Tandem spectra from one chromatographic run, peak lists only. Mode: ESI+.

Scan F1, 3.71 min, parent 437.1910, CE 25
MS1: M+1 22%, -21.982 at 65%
    165.1743/945
    245.0193/848
    292.3513/946
    325.8761/924
    346.1868/836
    437.1932/10000

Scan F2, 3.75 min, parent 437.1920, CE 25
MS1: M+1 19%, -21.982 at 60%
    107.9896/854
    294.6873/866
    334.2847/1171
    357.2529/900
    437.1926/10000

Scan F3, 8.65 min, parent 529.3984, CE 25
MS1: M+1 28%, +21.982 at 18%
    111.8569/435
    184.0729/10000
    235.2211/463
    270.8012/463
    283.3303/417
    452.0388/440
    485.5804/464
    529.3993/3730

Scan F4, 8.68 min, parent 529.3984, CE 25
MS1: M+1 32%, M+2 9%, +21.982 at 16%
    184.0730/10000
    529.3984/4319

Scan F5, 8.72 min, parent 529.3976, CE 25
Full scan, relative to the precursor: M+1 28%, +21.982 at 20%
    184.0730/10000
    529.3981/4067

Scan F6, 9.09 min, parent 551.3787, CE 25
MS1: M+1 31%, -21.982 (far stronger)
    104.1066/5449
    125.1467/571
    131.1050/621
    200.9119/555
    209.0258/479
    259.8879/609
    280.7718/587
    388.9569/646
    461.1382/669
    492.3075/6421
    493.3101/1661
    515.4881/565
    551.3804/10000

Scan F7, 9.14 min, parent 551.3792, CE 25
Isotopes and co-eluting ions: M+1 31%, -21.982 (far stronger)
    104.1065/3748
    139.9602/252
    146.9814/775
    196.8723/275
    205.0832/312
    215.1852/287
    252.0340/269
    346.3317/384
    492.3061/6304
    493.3080/1107
    544.8126/280
    551.3792/10000

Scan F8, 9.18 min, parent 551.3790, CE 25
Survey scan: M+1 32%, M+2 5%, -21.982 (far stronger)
    104.1065/4800
    146.9814/670
    346.3307/394
    491.2922/599
    492.3065/7632
    493.3103/1698
    551.3798/10000

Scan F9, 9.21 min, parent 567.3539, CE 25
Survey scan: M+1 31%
    100.1027/2145
    104.1065/6836
    173.9221/2273
    197.8713/2678
    229.2159/2351
    252.1129/2406
    260.1229/2197
    440.4443/2177
    483.2734/2546
    508.2737/4407
    567.3525/10000

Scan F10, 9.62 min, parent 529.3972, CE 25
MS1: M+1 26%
    104.1065/3047
    118.9199/622
    130.0623/689
    184.0727/4946
    187.7811/600
    230.7428/878
    286.7023/544
    306.8089/622
    327.7139/579
    339.2644/637
    362.4231/706
    458.4559/674
    501.6873/589
    511.3920/1137
    529.3976/10000

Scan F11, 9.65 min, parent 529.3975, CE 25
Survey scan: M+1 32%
    104.1067/3374
    164.1336/942
    184.0733/7607
    220.8897/999
    226.1341/1042
    227.1085/1404
    241.7780/956
    266.7321/1035
    303.7292/903
    313.1725/1000
    336.1638/1154
    413.2514/1160
    428.9572/1021
    439.8867/1005
    447.3598/1091
    457.6652/1129
    482.2783/970
    520.6962/1102
    521.5256/1156
    529.3987/10000

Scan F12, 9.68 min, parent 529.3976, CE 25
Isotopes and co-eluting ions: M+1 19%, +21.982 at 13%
    104.1065/3655
    132.8579/1246
    184.0733/5928
    263.7728/1075
    284.2677/1206
    326.3159/1284
    529.3977/10000

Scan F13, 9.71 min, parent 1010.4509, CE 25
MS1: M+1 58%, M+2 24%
    122.1484/6572
    149.0233/10000
    155.9854/8716
    185.9240/6694
    216.8671/7085
    325.7442/6211
    371.1141/6738
    457.3531/7759
    544.9003/6909
    695.9991/8511
    774.2008/8711

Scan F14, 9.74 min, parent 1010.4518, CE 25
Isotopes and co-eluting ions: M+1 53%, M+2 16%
    117.9796/9175
    128.0997/7017
    141.0439/8296
    212.1564/9756
    390.8630/9585
    409.0903/9395
    575.5671/10000
    893.0193/9663

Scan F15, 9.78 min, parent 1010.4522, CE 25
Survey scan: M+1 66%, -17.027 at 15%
    108.9493/8286
    238.7368/8613
    263.7407/8428
    293.2751/7856
    298.2912/8652
    331.1848/10000
    341.3024/8999
    367.2166/8086
    381.0199/7710
    385.3639/7910
    427.7271/9517
    647.6971/7793
    663.2963/7310
    855.9153/8403

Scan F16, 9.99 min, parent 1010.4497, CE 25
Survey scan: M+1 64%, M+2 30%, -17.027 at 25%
    149.0222/10000
    176.2244/4072
    227.8095/4814
    331.1892/5771
    589.0566/6006
    622.2264/4392
    625.8131/4170

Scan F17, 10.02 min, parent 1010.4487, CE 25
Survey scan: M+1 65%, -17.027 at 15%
    138.9541/7280
    141.1409/6807
    165.0666/7856
    193.8326/7500
    204.1905/7046
    213.8304/6636
    225.0077/6533
    249.1110/9253
    331.1944/8838
    349.1924/8252
    497.2178/10000
    530.1324/6538
    546.2538/5615
    546.2836/5562
    741.0686/6313
    754.1567/6592
    876.5435/6582

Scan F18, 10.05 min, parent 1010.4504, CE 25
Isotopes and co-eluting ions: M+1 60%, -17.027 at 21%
    130.8239/5630
    149.0229/10000
    160.8186/5967
    167.0307/6802
    172.8317/6216
    249.1143/8198
    249.7952/5957
    309.1661/6733
    482.7644/6660
    571.4861/6929
    712.4360/7998
    938.0256/6187

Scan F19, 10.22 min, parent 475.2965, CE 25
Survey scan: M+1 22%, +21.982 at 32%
    108.0834/1902
    202.8707/2102
    363.1718/10000
    367.1678/4744
    419.2357/9131
    423.2279/8765
    475.2948/6543

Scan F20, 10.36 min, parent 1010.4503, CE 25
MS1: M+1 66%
    122.9070/7852
    132.8438/8418
    138.0920/8335
    249.1163/9546
    257.9894/10000
    740.5194/8125

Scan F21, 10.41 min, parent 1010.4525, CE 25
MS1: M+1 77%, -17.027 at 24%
    109.9392/8945
    115.0526/7822
    182.7969/8418
    237.0583/8994
    353.3924/8564
    386.9915/7881
    505.5665/7876
    560.8741/10000
    586.1534/8950
    592.3268/9541
    679.5042/9131
    724.7246/9595

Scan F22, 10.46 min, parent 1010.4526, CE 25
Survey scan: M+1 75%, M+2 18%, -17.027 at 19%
    154.1140/7925
    242.7679/9180
    287.7771/8633
    344.9121/9434
    352.0823/8521
    388.9565/8096
    396.2076/8115
    457.6700/7690
    612.9849/10000
    630.7744/9067
    655.7864/9565
    966.3228/8872

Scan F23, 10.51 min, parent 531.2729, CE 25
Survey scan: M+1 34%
    119.0850/10000
    187.1345/1063
    236.8250/933
    296.3203/1027
    324.1963/1136
    351.1185/1226
    395.2455/994
    435.0474/922
    458.2897/1028
    500.5515/1032
    531.2806/1794

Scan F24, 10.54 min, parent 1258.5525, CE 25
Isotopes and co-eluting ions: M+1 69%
    101.0966/6353
    114.8561/5386
    149.0238/7080
    169.0744/5229
    307.8021/5654
    408.1315/5044
    497.7036/5757
    519.5386/5605
    588.5784/5205
    592.2465/5767
    758.1658/5078
    768.9720/5483
    875.9725/6230
    1129.9335/10000

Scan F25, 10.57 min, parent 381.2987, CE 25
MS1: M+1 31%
    334.2944/848
    359.7424/795
    366.8508/802
    381.2997/10000

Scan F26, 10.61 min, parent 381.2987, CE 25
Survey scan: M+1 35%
    136.9780/693
    296.9732/656
    324.4021/742
    367.9674/760
    381.2987/10000

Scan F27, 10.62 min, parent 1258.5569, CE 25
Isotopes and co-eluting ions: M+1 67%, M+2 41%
    115.0695/4375
    166.8154/3572
    231.0988/4600
    292.2158/3933
    317.2529/4597
    319.9879/4158
    322.9851/4624
    337.8069/4126
    349.1276/4607
    378.6614/3608
    537.9457/4561
    575.5349/4277
    1043.2142/3740
    1129.8969/10000
    1190.9954/4165

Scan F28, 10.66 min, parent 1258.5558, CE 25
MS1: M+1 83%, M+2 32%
    130.9636/4778
    150.1765/5454
    300.3402/5332
    303.3194/4846
    331.1909/10000
    341.3625/5405
    398.4052/5537
    452.3570/5293
    461.7806/4956
    545.6314/5010
    763.3893/4995
    835.7949/5566
    1106.6595/8486
    1129.8938/9668
    1255.0615/6611

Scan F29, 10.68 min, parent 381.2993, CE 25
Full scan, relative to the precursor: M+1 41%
    119.0995/1992
    142.0220/1449
    192.1180/1849
    293.1407/1902
    381.2998/10000

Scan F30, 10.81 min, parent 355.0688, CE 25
    113.1489/3364
    182.9193/3064
    216.1738/3184
    226.7589/3215
    355.0715/10000

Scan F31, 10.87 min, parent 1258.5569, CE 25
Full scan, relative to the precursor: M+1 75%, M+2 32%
    100.8871/3752
    101.0952/4873
    118.0015/4084
    149.0231/5786
    153.8201/3376
    161.1525/4778
    191.0713/5303
    209.0806/10000
    209.1438/3704
    231.0974/4243
    246.2620/4624
    249.1125/6265
    331.1906/8296
    363.8348/3738
    409.8911/3572
    445.4052/4280
    711.6045/3945
    966.5626/3584
    1129.8457/8159

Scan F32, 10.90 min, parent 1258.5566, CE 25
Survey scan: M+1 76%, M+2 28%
    101.0956/3989
    149.0235/3254
    224.7394/3210
    231.1020/3757
    258.1371/3057
    302.8969/2605
    327.7714/2432
    331.1901/10000
    355.0190/3003
    416.4553/3296
    535.5234/2783
    536.0928/2455
    540.7536/3406
    587.4994/2800
    611.4745/3118
    721.0302/3135
    746.3408/3198
    752.8831/3579
    988.7831/3879
    1129.9409/6201

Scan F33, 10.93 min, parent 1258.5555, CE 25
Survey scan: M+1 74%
    120.9457/3669
    149.0224/5498
    191.0698/6021
    210.0895/3899
    228.8891/4241
    249.1106/7114
    261.2545/4272
    331.1917/10000
    509.9215/4863
    587.7562/4778
    608.0795/4568
    611.0084/4470
    631.1511/4500
    820.0054/3906
    1027.7943/4871
    1082.1002/4397
    1111.4636/4314
    1129.8828/6069

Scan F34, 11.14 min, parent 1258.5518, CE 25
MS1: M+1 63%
    101.1018/4585
    151.9709/3855
    220.7707/4551
    320.8345/4421
    444.2294/5156
    457.4659/3882
    525.4970/4348
    760.6107/5195
    859.4111/4363
    1129.9133/10000

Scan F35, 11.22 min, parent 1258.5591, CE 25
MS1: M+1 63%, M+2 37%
    133.0359/6284
    220.0493/5649
    252.0009/7915
    269.7399/7139
    288.7766/6748
    354.2801/6543
    355.8328/7739
    366.1418/6670
    406.4992/5405
    600.3359/6235
    642.9377/6875
    680.4731/6362
    891.0031/5874
    902.5963/6201
    925.4172/6753
    994.8343/6538
    1129.9291/10000
    1148.5159/6460

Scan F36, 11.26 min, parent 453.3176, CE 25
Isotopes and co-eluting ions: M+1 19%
    124.8679/978
    146.1435/894
    148.9304/919
    196.1347/955
    277.0488/1020
    378.8653/1096
    453.3180/10000

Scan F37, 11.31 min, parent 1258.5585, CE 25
    124.0119/3789
    129.9256/3723
    254.8397/3621
    285.8598/4033
    331.1861/4319
    390.7822/4529
    472.0794/3958
    622.3317/3977
    671.6010/5337
    688.4608/4019
    740.8621/4543
    779.7202/4275
    785.5322/3970
    911.2309/4382
    1106.6416/6118
    1129.9370/10000
    1181.0333/4751

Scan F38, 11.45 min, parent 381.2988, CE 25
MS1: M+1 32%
    178.9661/745
    297.3504/721
    319.0795/781
    381.2993/10000

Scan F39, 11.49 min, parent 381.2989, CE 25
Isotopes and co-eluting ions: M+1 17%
    113.9106/411
    137.0552/543
    149.8244/430
    202.2396/518
    213.1134/491
    238.1926/420
    298.6736/524
    381.2995/10000

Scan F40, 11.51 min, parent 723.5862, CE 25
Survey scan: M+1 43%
    176.2117/688
    340.3209/2000
    361.0797/648
    414.9535/835
    468.4326/826
    527.1122/786
    560.3156/739
    723.5872/10000

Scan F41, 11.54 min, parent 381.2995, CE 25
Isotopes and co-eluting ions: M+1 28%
    105.8545/444
    119.0332/375
    203.7740/469
    221.7659/440
    241.0084/607
    265.2502/860
    381.2998/10000

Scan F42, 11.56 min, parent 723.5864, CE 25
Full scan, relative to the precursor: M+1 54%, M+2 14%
    108.9888/590
    247.9938/536
    340.3214/1787
    484.7864/646
    590.4398/743
    723.5861/10000

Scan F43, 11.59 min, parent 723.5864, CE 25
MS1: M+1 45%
    122.8742/637
    125.8824/709
    257.1153/872
    331.8819/617
    340.3206/2749
    381.3549/754
    424.8930/698
    425.8448/734
    433.5014/815
    445.2399/714
    479.2431/784
    535.8369/790
    607.9776/844
    723.5842/10000

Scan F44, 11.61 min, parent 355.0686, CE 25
    152.9937/2098
    166.0499/1835
    213.2183/2203
    285.0094/2297
    341.9987/2288
    355.0688/10000

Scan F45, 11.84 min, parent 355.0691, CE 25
    133.1035/1595
    146.9453/1035
    171.9417/1224
    212.0258/1136
    280.9872/1259
    345.0685/2423
    355.0692/10000

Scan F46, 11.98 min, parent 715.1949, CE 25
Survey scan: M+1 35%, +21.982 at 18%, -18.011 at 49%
    121.0281/10000
    234.1908/1814
    250.8954/1677
    255.8274/1707
    310.1970/1490
    336.3572/1481
    364.9348/1959
    411.2829/1730
    452.4906/2430
    552.9544/1703
    697.1848/8530

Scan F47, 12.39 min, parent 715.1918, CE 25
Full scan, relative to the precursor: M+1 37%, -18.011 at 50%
    109.9270/1170
    114.0612/1455
    121.0283/10000
    137.9154/1460
    144.0459/1517
    299.0735/1362
    353.2646/1489
    368.4026/1465
    560.4401/1713
    618.2176/1472
    697.1829/9326
    698.1948/3035

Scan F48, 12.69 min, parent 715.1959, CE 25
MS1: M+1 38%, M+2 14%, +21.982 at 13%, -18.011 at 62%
    121.0281/10000
    199.1446/1044
    234.9012/1259
    240.8253/952
    278.2420/1094
    370.9431/995
    422.9771/1148
    466.2364/1134
    589.0278/1210
    697.1846/7471

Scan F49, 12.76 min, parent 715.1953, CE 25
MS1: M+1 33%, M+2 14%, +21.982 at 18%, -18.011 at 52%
    106.0982/1112
    121.0280/7485
    150.9902/1043
    164.1447/1072
    185.9200/1096
    287.1724/947
    377.3340/1125
    378.0417/1085
    465.9568/839
    608.9907/1327
    697.1833/10000
    698.1887/1949

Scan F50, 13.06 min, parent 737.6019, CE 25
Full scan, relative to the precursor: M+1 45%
    103.0048/513
    116.1066/2700
    128.1671/499
    213.0468/515
    254.7854/547
    281.0564/491
    326.6906/459
    329.3672/672
    340.3188/854
    737.6028/10000

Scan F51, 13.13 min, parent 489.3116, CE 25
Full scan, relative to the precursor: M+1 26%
    113.8734/1141
    133.1244/1035
    137.0761/970
    158.8639/1118
    300.9633/988
    378.3743/1196
    387.2888/1068
    433.2492/6362
    460.3817/997
    480.9198/1187
    489.3128/10000

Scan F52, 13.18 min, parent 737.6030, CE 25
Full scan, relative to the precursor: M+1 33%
    116.1063/2068
    118.8822/928
    127.8892/920
    253.7188/1066
    258.9772/1041
    270.7742/939
    491.4348/805
    495.3839/994
    546.9641/944
    577.6507/1021
    623.1050/961
    650.4947/922
    659.5432/887
    737.6034/10000

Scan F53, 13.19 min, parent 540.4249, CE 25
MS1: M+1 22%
    108.9440/1833
    193.9673/2323
    208.9660/2097
    228.1490/1646
    244.2903/1917
    255.0011/1788
    296.9016/1797
    340.3188/5137
    379.9691/1918
    397.6741/1886
    540.4266/10000

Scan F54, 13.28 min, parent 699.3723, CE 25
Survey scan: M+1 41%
    101.8641/1065
    119.0852/10000
    121.0282/7534
    214.1952/1171
    270.7691/1293
    471.7677/1603
    574.0493/1116
    653.3607/1250
    687.0070/1344
    697.1816/3489

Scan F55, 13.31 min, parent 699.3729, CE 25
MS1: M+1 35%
    119.0852/10000
    121.0281/8691
    147.9354/1294
    193.1550/1456
    214.9970/1459
    267.9507/1499
    328.2105/1331
    422.1183/1603
    431.1148/1649
    540.4485/1550
    697.1921/3672

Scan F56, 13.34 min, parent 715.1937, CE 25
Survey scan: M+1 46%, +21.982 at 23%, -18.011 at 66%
    121.0279/10000
    164.8757/1312
    243.8830/1005
    286.7538/1034
    321.2802/1310
    336.1465/1032
    515.0291/1344
    533.5723/1204
    680.0247/1077
    697.1831/9277

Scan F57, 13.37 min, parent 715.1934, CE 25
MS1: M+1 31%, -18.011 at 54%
    121.0281/9819
    157.9210/1299
    223.7992/1383
    259.9395/1357
    447.7029/1379
    488.9109/1522
    540.4462/1344
    565.8398/1261
    615.6412/1392
    680.2990/1285
    694.0750/1200
    697.1856/10000
    698.1882/3403

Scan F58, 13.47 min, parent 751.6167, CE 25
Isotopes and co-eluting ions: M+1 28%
    147.8141/1003
    356.7672/1082
    368.3521/2500
    387.2120/933
    407.8894/944
    413.9088/964
    498.4501/1086
    751.6177/10000

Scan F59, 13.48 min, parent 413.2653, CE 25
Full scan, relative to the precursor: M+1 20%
    114.0323/900
    130.0611/789
    194.9295/914
    246.8047/877
    268.1373/847
    357.7722/878
    409.2127/929
    413.2665/10000

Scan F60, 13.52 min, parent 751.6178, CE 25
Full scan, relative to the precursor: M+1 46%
    124.9586/947
    137.0556/977
    262.2011/942
    368.3519/2456
    459.2863/965
    472.9124/814
    485.3972/936
    532.1765/1019
    572.2702/849
    590.8738/971
    638.6021/946
    651.1620/881
    751.6181/10000

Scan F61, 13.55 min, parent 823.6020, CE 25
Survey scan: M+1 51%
    107.1242/1079
    114.0282/959
    130.0224/976
    140.0921/932
    181.1519/920
    201.8045/925
    284.1844/1298
    285.1487/961
    338.3214/769
    338.3447/757
    340.3187/3279
    428.3160/909
    428.3709/917
    462.9054/1115
    544.3392/1034
    659.4868/907
    798.4523/900
    798.5581/869
    823.6006/10000

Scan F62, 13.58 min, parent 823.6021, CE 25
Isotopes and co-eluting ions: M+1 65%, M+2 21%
    130.0650/1019
    162.0037/1081
    237.7755/1307
    273.7702/1234
    284.1869/1168
    340.3205/3130
    341.3236/1405
    481.0522/1239
    502.3182/1136
    506.4907/1403
    545.8246/1279
    561.2886/1429
    823.6006/10000

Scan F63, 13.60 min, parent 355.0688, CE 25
    102.9998/1952
    127.9372/2039
    137.0467/2173
    142.0658/1964
    154.0863/2416
    285.0103/4558
    355.0707/10000

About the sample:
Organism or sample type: Hevea spruceana
MS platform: Thermo LTQ XL
Material: latex
Method: positive mode, reversed phase C18
Run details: sample source: Latex; species: H. spruceana; chromatography: Reversed phase; CERI L-column3 C18 Metal-Free column (100 x 2mm, 2µm)
Data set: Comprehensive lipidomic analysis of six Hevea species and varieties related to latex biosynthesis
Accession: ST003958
